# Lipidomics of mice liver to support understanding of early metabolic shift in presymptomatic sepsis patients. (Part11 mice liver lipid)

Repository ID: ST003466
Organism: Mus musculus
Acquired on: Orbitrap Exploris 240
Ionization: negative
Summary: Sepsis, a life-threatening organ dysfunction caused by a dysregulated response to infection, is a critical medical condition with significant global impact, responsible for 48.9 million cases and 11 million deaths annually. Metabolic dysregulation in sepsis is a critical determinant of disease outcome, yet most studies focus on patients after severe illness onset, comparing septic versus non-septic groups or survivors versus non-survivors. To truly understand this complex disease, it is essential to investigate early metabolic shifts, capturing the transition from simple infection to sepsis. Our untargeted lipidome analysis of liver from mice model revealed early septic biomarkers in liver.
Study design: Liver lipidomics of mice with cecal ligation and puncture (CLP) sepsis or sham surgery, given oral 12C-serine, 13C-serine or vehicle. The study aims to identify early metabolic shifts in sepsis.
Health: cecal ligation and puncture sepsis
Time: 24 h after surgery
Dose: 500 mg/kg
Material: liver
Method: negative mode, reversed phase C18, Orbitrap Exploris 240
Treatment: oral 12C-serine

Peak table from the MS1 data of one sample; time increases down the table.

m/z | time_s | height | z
526.294 | 68 | 3.6e5 | 1
528.273 | 68 | 8.0e4 | -
502.294 | 73 | 2.0e5 | 1
526.293 | 73 | 9.0e4 | 1
232.764 | 73 | 7.2e4 | -
549.054 | 74 | 6.6e4 | -
507.975 | 75 | 1.5e5 | 1
283.031 | 75 | 1.2e5 | -
423.251 | 76 | 9.4e4 | 1
473.282 | 77 | 1.7e5 | 1
205.840 | 77 | 1.3e5 | -
616.362 | 78 | 7.1e4 | -
533.059 | 79 | 2.7e5 | 1
521.991 | 79 | 2.2e5 | 1
696.303 | 79 | 1.7e5 | 1
203.978 | 79 | 1.0e5 | -
786.258 | 79 | 9.9e4 | -
744.229 | 79 | 9.1e4 | -
212.946 | 79 | 9.1e4 | -
489.260 | 79 | 7.9e4 | -
579.064 | 79 | 7.5e4 | -
666.276 | 79 | 6.8e4 | -
297.047 | 80 | 3.4e5 | 1
676.305 | 80 | 3.1e5 | 1
800.246 | 80 | 2.6e5 | 1
806.262 | 80 | 2.3e5 | 1
532.019 | 80 | 2.0e5 | 1
271.007 | 80 | 1.9e5 | -
598.289 | 80 | 1.9e5 | -
1103.649 | 80 | 1.9e5 | 1
563.069 | 80 | 1.8e5 | 1
557.321 | 80 | 1.7e5 | 1
676.246 | 80 | 1.6e5 | -
754.245 | 80 | 1.6e5 | -
373.045 | 80 | 1.5e5 | -
1165.620 | 80 | 1.5e5 | 1
624.292 | 80 | 1.5e5 | 1
822.233 | 80 | 1.1e5 | -
1061.680 | 80 | 1.1e5 | -
936.218 | 80 | 9.9e4 | -
874.247 | 80 | 9.8e4 | -
662.257 | 80 | 9.5e4 | -
295.043 | 80 | 9.2e4 | -
685.254 | 80 | 9.0e4 | 1
688.261 | 80 | 8.6e4 | -
812.215 | 80 | 8.3e4 | -
318.023 | 80 | 8.2e4 | -
467.189 | 80 | 7.4e4 | -
744.292 | 80 | 6.9e4 | -
874.190 | 80 | 6.7e4 | -
635.337 | 80 | 6.7e4 | -
530.302 | 81 | 4.1e5 | 1
204.974 | 81 | 3.0e5 | -
656.299 | 81 | 2.4e5 | 1
252.996 | 81 | 2.2e5 | -
654.311 | 81 | 1.9e5 | 1
868.233 | 81 | 1.9e5 | 1
465.247 | 81 | 1.6e5 | -
728.246 | 81 | 1.5e5 | -
660.258 | 81 | 1.3e5 | -
257.955 | 81 | 1.3e5 | -
211.949 | 81 | 1.2e5 | -
313.054 | 81 | 1.1e5 | -
231.932 | 81 | 1.1e5 | -
724.287 | 81 | 8.3e4 | -
692.278 | 81 | 7.7e4 | -
300.013 | 81 | 7.3e4 | -
890.219 | 81 | 7.3e4 | -
543.224 | 81 | 7.1e4 | -
253.960 | 81 | 6.5e4 | -
228.960 | 81 | 3.4e5 | -
528.309 | 81 | 1.1e5 | -
222.985 | 81 | 8.2e4 | -
952.187 | 81 | 7.6e4 | -
246.965 | 81 | 6.8e4 | -
254.957 | 82 | 1.9e5 | -
563.033 | 83 | 3.3e5 | 1
493.133 | 83 | 1.0e5 | -
947.611 | 83 | 1.3e5 | -
703.348 | 83 | 8.8e4 | -
905.563 | 84 | 2.8e5 | -
588.253 | 84 | 2.1e5 | 1
718.209 | 84 | 1.8e5 | -
802.165 | 84 | 1.5e5 | -
510.237 | 84 | 1.4e5 | -
780.179 | 84 | 1.2e5 | -
550.245 | 84 | 1.2e5 | -
618.229 | 84 | 1.0e5 | -
536.239 | 84 | 1.0e5 | -
656.180 | 84 | 1.0e5 | -
764.290 | 84 | 1.0e5 | -
604.222 | 84 | 9.7e4 | -
636.235 | 84 | 9.6e4 | -
572.230 | 84 | 9.5e4 | -
640.194 | 84 | 9.2e4 | -
540.254 | 84 | 9.1e4 | -
641.377 | 84 | 8.6e4 | -
572.206 | 84 | 8.6e4 | -
566.258 | 84 | 7.8e4 | -
634.197 | 84 | 7.5e4 | -
552.203 | 84 | 6.9e4 | -
786.194 | 84 | 6.9e4 | -
650.224 | 85 | 3.6e5 | 1
589.976 | 85 | 3.1e5 | 1
203.087 | 85 | 3.1e5 | -
666.189 | 85 | 2.6e5 | -
645.072 | 85 | 2.4e5 | 1
549.090 | 85 | 2.3e5 | 1
993.201 | 85 | 2.2e5 | 1
977.150 | 85 | 2.2e5 | -
656.021 | 85 | 2.2e5 | 1
976.150 | 85 | 2.1e5 | -
373.045 | 85 | 1.8e5 | -
593.097 | 85 | 1.5e5 | 1
634.333 | 85 | 1.5e5 | -
594.014 | 85 | 1.2e5 | -
201.071 | 85 | 1.2e5 | -
734.178 | 85 | 1.2e5 | -
203.074 | 85 | 1.1e5 | -
224.028 | 85 | 1.1e5 | -
497.092 | 85 | 1.1e5 | -
669.114 | 85 | 1.1e5 | -
572.384 | 85 | 1.0e5 | -
544.038 | 85 | 9.8e4 | -
212.911 | 85 | 9.6e4 | -
635.002 | 85 | 8.8e4 | -
712.193 | 85 | 8.2e4 | -
274.960 | 85 | 8.2e4 | -
240.059 | 85 | 8.0e4 | -
592.100 | 85 | 7.3e4 | -
225.025 | 85 | 7.1e4 | -
498.093 | 85 | 6.5e4 | -
621.092 | 85 | 3.3e5 | 1
619.016 | 85 | 1.5e5 | -
608.987 | 85 | 1.3e5 | 1
620.094 | 85 | 7.9e4 | -
633.001 | 85 | 6.9e4 | -
623.954 | 85 | 6.4e4 | -
278.908 | 86 | 8.0e4 | -
621.958 | 86 | 6.9e4 | -
667.307 | 87 | 7.0e4 | -
485.338 | 88 | 2.6e5 | 1
608.252 | 89 | 3.9e5 | 1
546.281 | 89 | 3.6e5 | 1
676.239 | 89 | 1.9e5 | 1
594.263 | 89 | 1.5e5 | 1
678.978 | 89 | 1.2e5 | -
614.270 | 89 | 1.1e5 | 1
692.205 | 89 | 8.1e4 | -
744.227 | 89 | 7.8e4 | -
467.190 | 89 | 8.5e4 | -
489.210 | 89 | 6.5e4 | -
426.103 | 90 | 2.8e5 | 1
563.033 | 90 | 1.9e5 | 1
462.080 | 90 | 1.5e5 | -
417.207 | 90 | 1.3e5 | -
464.076 | 90 | 1.2e5 | 1
592.361 | 91 | 9.6e4 | 1
219.845 | 93 | 3.4e5 | -
504.309 | 95 | 9.7e4 | 1
554.346 | 95 | 1.3e5 | 1
257.819 | 95 | 1.1e5 | -
436.283 | 96 | 1.1e5 | 1
219.175 | 99 | 1.6e5 | 1
466.294 | 100 | 1.9e5 | 1
694.430 | 103 | 6.9e4 | -
232.764 | 104 | 8.7e4 | -
255.822 | 107 | 1.1e5 | -
215.868 | 107 | 1.0e5 | -
205.840 | 108 | 1.6e5 | -
445.079 | 108 | 1.4e5 | 1
491.999 | 108 | 8.5e4 | 1
481.969 | 108 | 7.6e4 | 1
217.866 | 109 | 7.3e4 | -
563.069 | 109 | 7.3e4 | 1
207.837 | 110 | 1.6e5 | -
502.137 | 114 | 1.0e5 | -
652.323 | 114 | 9.7e4 | -
782.278 | 114 | 8.1e4 | 1
212.946 | 114 | 7.0e4 | -
752.318 | 114 | 6.9e4 | -
704.276 | 114 | 6.7e4 | -
766.307 | 114 | 3.4e5 | 1
558.333 | 114 | 2.5e5 | 1
704.336 | 114 | 2.2e5 | 1
620.323 | 114 | 1.8e5 | 1
508.340 | 114 | 1.8e5 | 1
834.293 | 114 | 1.5e5 | 1
828.277 | 114 | 1.3e5 | 1
626.320 | 114 | 1.1e5 | 1
684.330 | 114 | 1.1e5 | 1
585.352 | 114 | 1.1e5 | -
896.264 | 114 | 1.0e5 | 1
274.960 | 114 | 8.8e4 | -
1091.724 | 114 | 8.7e4 | -
465.246 | 114 | 7.7e4 | -
756.277 | 114 | 7.6e4 | -
688.289 | 114 | 7.5e4 | -
682.342 | 114 | 7.5e4 | 1
980.221 | 114 | 6.7e4 | -
